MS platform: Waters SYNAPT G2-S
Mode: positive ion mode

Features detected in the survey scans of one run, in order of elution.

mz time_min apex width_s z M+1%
409.177 17.94 8.1e2 39 - -
333.058 17.94 5.2e2 7 - -
329.099 17.94 4.1e2 9 - -
725.219 17.96 6.1e2 28 - -
286.989 17.96 4.5e2 42 - -
475.126 17.96 4.2e2 16 - -
691.586 17.97 5.4e2 17 - -
679.430 17.97 4.4e2 45 - -
124.073 17.97 4.3e2 29 - -
547.351 17.97 4.1e2 10 - -
180.967 17.99 5.2e2 51 - -
297.141 17.99 5.0e2 22 - -
471.116 17.99 4.2e2 6 - -
421.141 17.99 4.2e2 27 - -
355.089 18.01 4.9e2 11 - -
342.013 18.01 4.1e2 52 - -
160.899 18.05 1.0e3 75 - -
332.058 18.05 7.3e2 12 - -
407.178 18.05 6.1e2 15 - -
556.433 18.05 6.0e2 8 - -
266.996 18.05 4.6e2 26 - -
238.044 18.07 4.7e2 30 - -
746.548 18.07 4.1e2 6 - -
366.404 18.09 6.3e2 40 - -
621.386 18.09 5.0e2 31 - -
172.092 18.09 4.2e2 30 - -
377.087 18.10 4.0e2 24 - -
763.210 18.12 6.0e2 23 - -
577.362 18.12 5.2e2 70 1 37
298.953 18.12 4.5e2 43 - -
446.128 18.16 1.1e3 29 - -
178.871 18.16 8.7e2 34 - -
282.049 18.16 5.1e2 9 - -
311.095 18.16 4.2e2 23 - -
474.459 18.17 8.2e2 12 - -
632.104 18.17 7.4e2 33 - -
387.004 18.17 5.6e2 44 - -
321.126 18.19 5.5e2 49 - -
497.227 18.19 5.4e2 9 - -
411.135 18.19 4.0e2 61 - -
